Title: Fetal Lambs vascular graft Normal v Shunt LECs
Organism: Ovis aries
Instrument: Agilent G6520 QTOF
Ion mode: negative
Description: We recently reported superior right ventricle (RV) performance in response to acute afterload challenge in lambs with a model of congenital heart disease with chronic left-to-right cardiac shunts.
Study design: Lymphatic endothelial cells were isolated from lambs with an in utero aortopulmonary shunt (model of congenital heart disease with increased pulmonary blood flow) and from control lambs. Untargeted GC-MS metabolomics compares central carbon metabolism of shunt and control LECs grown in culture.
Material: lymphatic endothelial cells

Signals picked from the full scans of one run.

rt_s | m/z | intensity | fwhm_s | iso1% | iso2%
27 | 247.061 | 1.6e3 | 39 | - | -
29 | 265.149 | 1.5e3 | 24 | - | -
32 | 319.230 | 1.5e3 | 95 | - | -
33 | 201.112 | 1.9e3 | 79 | - | -
35 | 187.008 | 2.1e3 | 59 | - | -
35 | 202.029 | 1.5e3 | 21 | - | -
37 | 997.013 | 1.8e3 | 92 | - | -
37 | 412.840 | 1.5e3 | 61 | - | -
38 | 438.860 | 1.6e3 | 9 | - | -
39 | 196.875 | 1.8e3 | 92 | - | -
39 | 280.237 | 1.8e3 | 13 | - | -
39 | 202.027 | 1.5e3 | 12 | - | -
40 | 192.882 | 2.0e3 | 38 | - | -
44 | 192.993 | 2.0e3 | 15 | - | -
46 | 436.860 | 1.7e3 | 57 | - | -
46 | 202.987 | 1.5e3 | 8 | - | -
48 | 203.018 | 1.7e3 | 11 | - | -
49 | 235.034 | 2.5e3 | 14 | - | -
52 | 294.904 | 1.7e3 | 12 | - | -
52 | 706.994 | 1.5e3 | 261 | - | -
55 | 194.939 | 1.5e3 | 15 | - | -
58 | 235.001 | 3.3e3 | 18 | - | -
62 | 235.012 | 3.4e3 | 11 | - | -
64 | 235.009 | 3.2e3 | 7 | - | -
65 | 193.032 | 1.9e3 | 13 | - | -
66 | 285.099 | 1.5e3 | 9 | - | -
72 | 247.061 | 1.5e3 | 38 | - | -
73 | 325.183 | 1.9e3 | 19 | - | -
74 | 192.882 | 1.9e3 | 53 | - | -
74 | 294.902 | 1.8e3 | 23 | - | -
75 | 235.010 | 3.4e3 | 15 | - | -
75 | 228.935 | 1.8e3 | 76 | - | -
78 | 254.901 | 2.0e3 | 79 | 20 | -
80 | 192.993 | 2.2e3 | 8 | - | -
81 | 199.169 | 1.8e3 | 37 | - | -
83 | 284.267 | 1.5e3 | 80 | - | -
89 | 194.937 | 1.7e3 | 21 | - | -
91 | 216.925 | 1.5e3 | 37 | - | -
92 | 247.058 | 1.6e3 | 39 | - | -
93 | 192.993 | 2.1e3 | 11 | - | -
95 | 412.837 | 1.6e3 | 22 | - | -
96 | 410.854 | 1.7e3 | 40 | - | -
98 | 235.010 | 3.5e3 | 9 | - | -
102 | 536.505 | 1.5e3 | 8 | - | -
103 | 350.306 | 2.0e3 | 7 | - | -
105 | 291.198 | 1.6e3 | 11 | - | -
105 | 842.575 | 1.5e3 | 7 | 65 | -
106 | 818.584 | 3.1e3 | 7 | 49 | 72
106 | 868.588 | 2.4e3 | 6 | 48 | 43
106 | 844.590 | 1.7e3 | 7 | 44 | -
106 | 202.986 | 1.7e3 | 26 | - | -
107 | 792.564 | 1.7e3 | 7 | 48 | 72
108 | 235.006 | 5.0e3 | 11 | - | -
109 | 761.578 | 4.2e3 | 6 | 44 | -
109 | 763.564 | 3.6e3 | 6 | 52 | -
109 | 584.356 | 2.4e3 | 7 | - | -
109 | 747.564 | 1.9e3 | 7 | - | -
109 | 303.089 | 1.5e3 | 8 | - | -
110 | 555.348 | 1.5e3 | 5 | - | -
112 | 178.977 | 1.8e3 | 23 | - | -
112 | 334.894 | 1.6e3 | 10 | - | -
114 | 310.877 | 1.5e3 | 13 | - | -
115 | 294.903 | 3.7e3 | 13 | - | -
115 | 228.931 | 3.2e3 | 11 | - | -
115 | 176.985 | 2.3e3 | 9 | - | -
115 | 147.067 | 2.1e3 | 11 | - | -
115 | 233.084 | 1.8e3 | 8 | - | -
116 | 866.006 | 4.1e3 | 30 | - | -
116 | 251.097 | 1.9e3 | 17 | - | -
117 | 127.001 | 1.7e3 | 12 | - | -
120 | 556.327 | 4.0e3 | 11 | - | -
120 | 285.056 | 1.6e3 | 11 | - | -
120 | 352.090 | 1.6e3 | 12 | - | -
121 | 582.367 | 4.5e3 | 11 | 33 | -
121 | 540.328 | 3.5e3 | 16 | 38 | -
121 | 353.126 | 2.4e3 | 7 | - | -
121 | 568.360 | 2.0e3 | 12 | 35 | -
121 | 282.110 | 1.7e3 | 17 | - | -
122 | 192.992 | 5.8e3 | 17 | - | -
122 | 554.345 | 5.1e3 | 13 | 32 | -
122 | 217.036 | 4.8e3 | 6 | - | -
122 | 263.092 | 4.7e3 | 5 | - | -
122 | 197.022 | 4.5e3 | 15 | - | -
122 | 339.111 | 4.1e3 | 8 | - | -
122 | 221.063 | 3.3e3 | 11 | - | -
122 | 377.085 | 3.2e3 | 14 | - | -
122 | 405.101 | 2.2e3 | 12 | - | -
122 | 423.111 | 2.1e3 | 9 | - | -
122 | 620.194 | 2.0e3 | 6 | - | -
122 | 425.128 | 1.6e3 | 13 | - | -
123 | 438.174 | 5.5e3 | 13 | 21 | -
123 | 143.034 | 5.1e3 | 43 | - | -
123 | 101.024 | 4.9e3 | 32 | - | -
123 | 165.076 | 4.8e3 | 17 | - | -
123 | 401.129 | 3.8e3 | 11 | - | -
123 | 580.358 | 3.8e3 | 17 | 59 | -
123 | 705.206 | 2.9e3 | 12 | 41 | -
123 | 566.344 | 2.9e3 | 12 | - | -
123 | 383.119 | 2.8e3 | 12 | - | -
123 | 683.228 | 2.7e3 | 11 | 32 | -
123 | 153.010 | 2.5e3 | 12 | - | -
123 | 309.099 | 2.5e3 | 8 | - | -
123 | 503.163 | 2.5e3 | 14 | - | -
123 | 211.082 | 2.3e3 | 31 | - | -
123 | 428.109 | 2.3e3 | 16 | - | -
123 | 763.563 | 2.3e3 | 8 | - | -
123 | 666.235 | 2.1e3 | 12 | 35 | -
123 | 418.148 | 1.8e3 | 12 | - | -
123 | 97.029 | 1.8e3 | 18 | - | -
123 | 433.295 | 1.8e3 | 23 | - | -
123 | 478.170 | 1.6e3 | 6 | - | -
123 | 247.047 | 1.5e3 | 9 | - | -
123 | 398.122 | 1.5e3 | 9 | - | -
124 | 665.213 | 5.7e3 | 13 | - | -
124 | 125.026 | 5.3e3 | 18 | - | -
124 | 598.209 | 5.0e3 | 12 | 25 | -
124 | 261.058 | 3.8e3 | 9 | - | -
124 | 303.099 | 3.2e3 | 8 | - | -
124 | 163.060 | 3.1e3 | 17 | - | -
124 | 494.160 | 3.0e3 | 6 | - | -
124 | 729.282 | 2.8e3 | 14 | 27 | -
124 | 373.050 | 1.9e3 | 14 | - | -
124 | 247.041 | 1.9e3 | 8 | - | -
124 | 760.263 | 1.7e3 | 13 | - | -
125 | 312.141 | 4.2e3 | 4 | - | -
125 | 634.233 | 3.8e3 | 13 | 34 | -
125 | 207.000 | 3.3e3 | 7 | - | -
125 | 324.060 | 3.0e3 | 5 | - | -
125 | 85.030 | 3.0e3 | 22 | - | -
125 | 334.123 | 3.0e3 | 5 | - | -
125 | 409.234 | 2.1e3 | 7 | - | -
125 | 644.261 | 1.6e3 | 5 | - | -
126 | 152.045 | 5.2e3 | 12 | - | -
127 | 761.580 | 5.5e3 | 11 | 54 | 43
127 | 842.583 | 2.3e3 | 5 | 44 | -
127 | 223.028 | 2.2e3 | 13 | - | -
127 | 168.043 | 2.0e3 | 19 | - | -
127 | 866.589 | 2.0e3 | 12 | 53 | -
127 | 396.839 | 1.8e3 | 18 | - | -
127 | 117.019 | 1.8e3 | 15 | - | -
128 | 350.305 | 5.7e3 | 16 | 28 | -
128 | 407.207 | 4.6e3 | 34 | - | -
128 | 580.257 | 4.5e3 | 12 | 29 | -
128 | 747.564 | 2.7e3 | 15 | 50 | -
128 | 242.173 | 2.6e3 | 16 | - | -
128 | 868.599 | 2.5e3 | 10 | 50 | -
128 | 428.336 | 2.5e3 | 17 | - | -
128 | 844.602 | 2.2e3 | 12 | 52 | 87
128 | 409.226 | 2.1e3 | 26 | 30 | -
128 | 820.588 | 2.1e3 | 6 | - | -
128 | 816.580 | 1.6e3 | 12 | - | -
128 | 840.572 | 1.6e3 | 8 | 78 | -
128 | 778.562 | 1.6e3 | 12 | 46 | -
129 | 221.012 | 5.5e3 | 9 | - | -
129 | 711.311 | 4.7e3 | 11 | 34 | -
129 | 121.046 | 3.7e3 | 16 | - | -
129 | 368.316 | 3.4e3 | 17 | - | -
129 | 301.181 | 3.4e3 | 26 | - | -
129 | 792.572 | 2.6e3 | 11 | 55 | 51
129 | 804.577 | 2.6e3 | 10 | 55 | 55
129 | 327.162 | 2.5e3 | 12 | - | -
129 | 494.168 | 2.4e3 | 7 | - | -
129 | 616.472 | 2.1e3 | 13 | 44 | -
129 | 764.559 | 1.8e3 | 18 | 39 | -
129 | 343.161 | 1.7e3 | 13 | - | -
129 | 412.340 | 1.6e3 | 15 | - | -
129 | 840.579 | 1.5e3 | 13 | 82 | -
129 | 644.272 | 1.5e3 | 9 | - | -
130 | 582.509 | 4.7e3 | 18 | 40 | -
130 | 352.321 | 4.4e3 | 18 | - | -
130 | 388.184 | 4.2e3 | 15 | - | -
130 | 396.345 | 3.9e3 | 14 | - | -
130 | 363.182 | 3.5e3 | 40 | - | -
130 | 538.514 | 2.6e3 | 19 | 38 | -
130 | 342.118 | 1.6e3 | 17 | - | -
131 | 473.207 | 5.7e3 | 19 | - | -
131 | 334.311 | 5.6e3 | 18 | - | -
131 | 534.488 | 5.4e3 | 19 | 45 | -
131 | 431.173 | 2.8e3 | 21 | - | -
131 | 320.131 | 2.6e3 | 22 | - | -
131 | 360.126 | 2.1e3 | 13 | - | -
131 | 611.400 | 2.1e3 | 16 | - | -
131 | 217.117 | 2.0e3 | 17 | - | -
131 | 625.409 | 2.0e3 | 16 | - | -
131 | 423.246 | 1.8e3 | 12 | - | -
131 | 637.419 | 1.8e3 | 14 | 39 | -
131 | 389.183 | 1.8e3 | 8 | - | -
131 | 480.168 | 1.7e3 | 15 | - | -
131 | 245.075 | 1.6e3 | 31 | - | -
131 | 415.309 | 1.6e3 | 7 | - | -
131 | 397.341 | 1.5e3 | 5 | - | -
132 | 596.524 | 5.3e3 | 18 | 53 | -
132 | 127.050 | 2.5e3 | 17 | - | -
132 | 414.319 | 1.6e3 | 19 | - | -
132 | 184.092 | 1.6e3 | 11 | - | -
133 | 330.178 | 3.7e3 | 39 | - | -
133 | 184.061 | 2.1e3 | 23 | - | -
133 | 594.510 | 1.9e3 | 16 | 46 | -
133 | 360.131 | 1.9e3 | 18 | - | -
133 | 219.174 | 1.7e3 | 19 | - | -
